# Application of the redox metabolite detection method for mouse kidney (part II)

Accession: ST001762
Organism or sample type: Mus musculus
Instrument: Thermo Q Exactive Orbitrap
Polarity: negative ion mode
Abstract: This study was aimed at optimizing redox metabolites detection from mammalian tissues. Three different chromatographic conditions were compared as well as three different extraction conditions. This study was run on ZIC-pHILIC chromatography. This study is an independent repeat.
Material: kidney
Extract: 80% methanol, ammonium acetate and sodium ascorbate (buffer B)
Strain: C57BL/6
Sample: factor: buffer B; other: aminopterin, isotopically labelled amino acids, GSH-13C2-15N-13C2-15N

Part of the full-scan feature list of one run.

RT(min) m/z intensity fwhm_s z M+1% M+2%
11.52 279.015 4.9e4 16 - - -
11.56 353.005 1.1e5 12 - - -
11.56 158.010 7.4e4 22 - - -
11.56 188.020 5.6e4 20 - - -
11.56 260.125 5.6e4 16 - - -
11.60 189.088 5.8e4 15 - - -
11.60 72.993 4.6e4 44 - - -
11.62 290.947 4.9e4 13 - - -
11.63 210.972 4.0e5 15 - - -
11.63 154.947 2.2e5 28 - - -
11.63 78.959 2.1e5 9 - - -
11.63 289.949 8.2e4 14 1 18 -
11.63 208.935 6.0e4 22 - - -
11.63 110.970 5.9e4 15 - - -
11.63 170.010 5.5e4 20 - - -
11.63 150.963 5.3e4 11 - - -
11.67 287.953 1.8e5 13 - - -
11.67 216.981 1.3e5 24 - - -
11.67 366.928 1.2e5 14 1 32 15
11.67 262.953 1.2e5 13 - - -
11.67 209.976 1.1e5 15 - - -
11.67 270.939 8.0e4 14 - - -
11.67 340.931 5.8e4 13 - - -
11.67 200.965 5.1e4 11 - - -
11.71 166.975 2.7e5 20 - - -
11.71 321.131 9.0e4 16 - - -
11.73 244.952 8.8e4 12 - - -
11.74 588.076 9.2e4 15 1 34 -
11.76 336.058 2.1e5 13 1 12 -
11.78 633.130 4.3e5 13 1 25 10
11.78 753.085 5.6e4 13 - - -
11.78 649.096 5.5e4 14 1 53 28
11.78 775.065 5.2e4 13 - - -
11.78 308.073 5.0e4 10 - - -
11.78 116.983 4.8e4 17 - - -
11.80 351.057 2.9e5 12 1 15 -
11.80 306.067 1.1e5 13 2 44 -
11.80 333.029 1.1e5 14 - - -
11.82 247.057 3.2e5 11 1 14 -
11.82 261.073 2.3e5 13 - - -
